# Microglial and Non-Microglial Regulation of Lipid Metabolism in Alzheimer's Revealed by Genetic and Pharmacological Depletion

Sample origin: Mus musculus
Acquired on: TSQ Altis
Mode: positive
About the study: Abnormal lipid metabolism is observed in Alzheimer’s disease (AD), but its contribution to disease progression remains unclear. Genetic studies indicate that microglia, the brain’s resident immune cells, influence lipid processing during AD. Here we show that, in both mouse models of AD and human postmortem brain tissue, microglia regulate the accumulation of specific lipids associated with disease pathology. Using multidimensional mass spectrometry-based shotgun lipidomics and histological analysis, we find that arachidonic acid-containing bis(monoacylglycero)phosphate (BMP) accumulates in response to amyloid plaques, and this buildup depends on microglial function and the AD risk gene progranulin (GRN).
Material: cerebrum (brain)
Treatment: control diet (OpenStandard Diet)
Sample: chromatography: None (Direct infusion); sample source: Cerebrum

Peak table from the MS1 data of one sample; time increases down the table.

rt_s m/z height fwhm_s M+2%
316 907.1 1.4e5 14 -
317 645.1 3.7e5 4 -
317 897.9 3.1e5 16 -
317 948.5 1.9e5 7 -
317 988.6 1.8e5 13 -
317 987.0 1.7e5 11 -
317 876.9 1.7e5 10 -
317 882.2 1.6e5 7 -
317 823.7 8.1e5 3 -
317 937.7 2.9e5 268 -
317 936.1 2.6e5 13 -
318 733.5 8.7e5 3 -
318 828.2 2.9e5 7 -
318 939.0 2.5e5 8 -
318 994.5 1.6e5 25 -
319 727.3 4.7e5 7 -
319 713.8 2.8e5 9 -
319 993.9 2.5e5 14 -
320 920.1 3.1e5 14 -
320 870.7 2.9e5 10 -
320 938.0 2.1e5 15 -
320 925.1 1.8e5 10 -
320 689.0 1.7e5 5 -
321 889.9 3.7e5 20 -
321 667.2 3.4e5 25 -
321 872.7 2.6e5 8 -
321 974.1 2.2e5 7 -
321 992.7 1.9e5 16 -
321 955.0 1.6e5 3 -
321 846.6 5.2e5 18 -
321 982.5 2.3e5 22 -
321 918.7 2.2e5 3 -
321 925.5 2.2e5 16 -
321 911.3 2.1e5 11 -
321 998.5 2.0e5 16 -
321 949.8 1.8e5 10 -
321 909.8 1.8e5 6 -
322 952.6 2.3e5 289 -
322 612.3 1.4e5 7 -
323 933.7 3.3e5 19 -
